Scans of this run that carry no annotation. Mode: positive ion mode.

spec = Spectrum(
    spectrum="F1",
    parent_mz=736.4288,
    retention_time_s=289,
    peak_list=[(200.139, 8), (212.103, 8), (213.123, 100), (214.128, 10), (215.134, 8), (217.135, 15), (229.156, 21), (245.128, 17), (360.193, 10), (638.354, 8)]
)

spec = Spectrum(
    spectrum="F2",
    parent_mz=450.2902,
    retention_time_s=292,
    peak_list=[(110.071, 75), (116.070, 100), (178.133, 46), (183.149, 52), (211.139, 43), (243.135, 29), (251.150, 44), (279.143, 25), (348.201, 54), (433.288, 23)]
)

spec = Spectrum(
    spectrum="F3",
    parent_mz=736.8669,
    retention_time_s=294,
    peak_list=[(183.149, 36), (211.146, 32), (212.101, 29), (213.123, 100), (215.139, 18), (217.081, 18), (229.153, 31), (244.131, 19), (245.129, 28), (328.225, 23)]
)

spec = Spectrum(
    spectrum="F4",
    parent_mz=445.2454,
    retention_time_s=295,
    peak_list=[(127.086, 14), (136.075, 100), (155.081, 38), (217.133, 51), (229.154, 75), (235.144, 33), (245.129, 30), (286.176, 22), (383.229, 22), (399.203, 15)]
)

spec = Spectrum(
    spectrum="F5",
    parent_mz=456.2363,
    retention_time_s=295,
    peak_list=[(120.079, 12), (136.075, 100), (155.082, 14), (217.134, 30), (229.154, 28), (235.143, 28), (245.130, 13), (292.128, 18), (405.206, 11), (439.195, 17)]
)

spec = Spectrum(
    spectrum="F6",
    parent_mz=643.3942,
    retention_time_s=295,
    peak_list=[(147.075, 21), (169.133, 11), (226.119, 26), (229.155, 28), (244.129, 100), (245.130, 17), (325.187, 30), (351.200, 15), (438.268, 14), (634.390, 12)]
)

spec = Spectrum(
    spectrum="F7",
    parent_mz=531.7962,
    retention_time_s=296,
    peak_list=[(142.122, 26), (169.133, 27), (197.129, 22), (211.145, 31), (215.139, 79), (225.159, 25), (229.154, 100), (244.129, 47), (273.163, 66), (284.125, 36)]
)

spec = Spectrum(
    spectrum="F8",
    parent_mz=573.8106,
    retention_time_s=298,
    peak_list=[(171.148, 100), (199.106, 65), (217.133, 45), (227.101, 75), (245.127, 53), (342.180, 66), (344.179, 78), (455.263, 82), (474.740, 84), (475.242, 43)]
)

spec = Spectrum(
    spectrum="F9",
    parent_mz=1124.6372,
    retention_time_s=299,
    peak_list=[(455.265, 9), (472.241, 9), (583.325, 33), (584.327, 11), (781.461, 54), (782.464, 24), (926.498, 100), (927.501, 51), (928.504, 14), (1124.633, 90)]
)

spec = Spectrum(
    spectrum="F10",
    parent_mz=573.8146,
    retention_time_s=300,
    peak_list=[(171.148, 100), (199.106, 62), (217.133, 47), (227.102, 68), (245.126, 54), (342.181, 69), (344.183, 85), (455.265, 72), (472.290, 43), (474.746, 94)]
)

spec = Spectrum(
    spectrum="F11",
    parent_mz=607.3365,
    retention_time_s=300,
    peak_list=[(136.075, 20), (155.080, 17), (183.148, 22), (185.164, 20), (213.087, 22), (217.133, 19), (230.112, 100), (245.128, 18), (337.222, 32), (365.219, 23)]
)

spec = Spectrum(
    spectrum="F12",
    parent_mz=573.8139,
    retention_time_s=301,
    peak_list=[(171.148, 100), (199.108, 62), (217.134, 56), (227.102, 71), (245.128, 65), (342.182, 66), (344.184, 71), (455.266, 76), (474.744, 80), (475.247, 50)]
)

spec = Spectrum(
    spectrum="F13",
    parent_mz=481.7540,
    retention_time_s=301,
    peak_list=[(120.080, 100), (121.081, 9), (199.109, 21), (213.125, 9), (217.134, 49), (223.110, 21), (227.103, 72), (245.130, 32), (326.171, 20), (471.228, 14)]
)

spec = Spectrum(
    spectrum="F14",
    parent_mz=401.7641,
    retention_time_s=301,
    peak_list=[(110.070, 31), (166.060, 41), (223.154, 32), (229.155, 41), (234.124, 32), (249.098, 18), (251.152, 100), (252.152, 17), (364.234, 38), (376.201, 34)]
)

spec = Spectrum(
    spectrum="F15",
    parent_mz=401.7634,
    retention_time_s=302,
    peak_list=[(110.070, 40), (166.061, 38), (223.154, 38), (229.155, 37), (234.122, 27), (249.097, 19), (251.149, 100), (261.134, 19), (364.235, 31), (376.197, 26)]
)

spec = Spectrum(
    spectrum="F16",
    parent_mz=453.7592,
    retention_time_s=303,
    peak_list=[(136.074, 23), (138.126, 62), (188.142, 29), (213.088, 23), (229.155, 22), (230.112, 69), (285.197, 100), (286.199, 22), (313.191, 38), (350.219, 18)]
)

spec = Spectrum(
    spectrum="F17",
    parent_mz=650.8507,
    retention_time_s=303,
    peak_list=[(173.128, 23), (183.148, 14), (201.123, 37), (213.086, 15), (217.131, 14), (229.154, 18), (230.114, 100), (300.192, 19), (337.223, 27), (365.218, 23)]
)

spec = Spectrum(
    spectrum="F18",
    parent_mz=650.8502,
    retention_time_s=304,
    peak_list=[(173.127, 24), (183.148, 30), (201.124, 37), (213.086, 19), (229.154, 21), (230.112, 100), (252.133, 15), (300.191, 21), (337.222, 33), (365.218, 19)]
)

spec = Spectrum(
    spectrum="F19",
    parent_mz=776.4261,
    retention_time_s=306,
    peak_list=[(197.128, 15), (230.113, 20), (245.113, 100), (296.197, 13), (331.161, 12), (428.216, 15), (583.324, 34), (584.326, 13), (707.406, 11), (725.416, 21)]
)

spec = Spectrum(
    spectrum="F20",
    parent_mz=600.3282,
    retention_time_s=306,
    peak_list=[(136.075, 43), (155.079, 49), (183.150, 40), (212.103, 57), (217.133, 46), (245.127, 46), (252.134, 42), (329.180, 100), (337.223, 86), (365.219, 54)]
)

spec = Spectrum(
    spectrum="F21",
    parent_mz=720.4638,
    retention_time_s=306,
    peak_list=[(166.058, 11), (229.155, 32), (244.129, 100), (253.227, 42), (279.145, 13), (281.222, 65), (282.226, 10), (378.274, 18), (440.252, 21), (477.342, 29)]
)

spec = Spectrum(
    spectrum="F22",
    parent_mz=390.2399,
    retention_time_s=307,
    peak_list=[(140.141, 100), (141.146, 11), (172.116, 10), (188.142, 39), (189.144, 6), (287.211, 18), (291.170, 18), (319.190, 6), (320.186, 4), (347.188, 4)]
)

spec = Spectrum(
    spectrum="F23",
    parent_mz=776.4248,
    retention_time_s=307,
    peak_list=[(197.128, 13), (230.113, 19), (245.113, 100), (246.118, 12), (296.197, 17), (331.162, 14), (428.215, 12), (455.265, 13), (583.323, 31), (725.420, 20)]
)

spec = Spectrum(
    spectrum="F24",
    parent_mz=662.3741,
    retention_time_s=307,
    peak_list=[(199.108, 7), (245.114, 100), (246.116, 12), (298.176, 17), (342.181, 11), (397.244, 21), (455.264, 13), (496.311, 25), (583.323, 23), (584.327, 9)]
)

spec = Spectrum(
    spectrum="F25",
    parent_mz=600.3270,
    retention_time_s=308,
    peak_list=[(136.075, 63), (155.081, 69), (217.132, 100), (227.101, 67), (245.128, 92), (329.182, 87), (337.224, 81), (342.182, 74), (365.218, 81), (583.322, 94)]
)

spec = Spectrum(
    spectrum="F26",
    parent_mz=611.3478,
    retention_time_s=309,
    peak_list=[(169.134, 19), (197.129, 28), (245.114, 100), (246.118, 13), (296.199, 30), (342.184, 22), (395.268, 14), (427.275, 9), (455.269, 16), (583.327, 22)]
)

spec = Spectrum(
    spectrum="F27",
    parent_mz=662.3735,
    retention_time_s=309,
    peak_list=[(197.128, 11), (229.155, 9), (245.114, 100), (246.117, 10), (298.177, 20), (342.182, 11), (397.246, 21), (455.264, 14), (496.312, 19), (583.323, 20)]
)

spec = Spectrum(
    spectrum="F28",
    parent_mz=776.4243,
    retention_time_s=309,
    peak_list=[(230.116, 23), (245.116, 100), (246.118, 15), (296.199, 17), (331.163, 18), (428.216, 81), (429.221, 20), (583.327, 37), (584.332, 16), (725.419, 18)]
)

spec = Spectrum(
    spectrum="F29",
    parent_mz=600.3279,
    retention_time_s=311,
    peak_list=[(183.149, 31), (217.134, 36), (229.155, 30), (235.148, 23), (245.114, 100), (263.140, 33), (337.223, 36), (342.178, 25), (441.247, 38), (512.285, 24)]
)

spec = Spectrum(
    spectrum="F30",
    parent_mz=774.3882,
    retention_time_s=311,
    peak_list=[(172.115, 7), (226.119, 5), (245.113, 4), (319.184, 11), (323.171, 4), (331.160, 14), (347.178, 15), (428.214, 100), (429.217, 23), (774.385, 11)]
)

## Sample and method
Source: Staphylococcus aureus
Instrument: impact
Method: positive polarity, MS2
Time: 5.25 h
Strain: D592
Medium: CA-MHB
Project: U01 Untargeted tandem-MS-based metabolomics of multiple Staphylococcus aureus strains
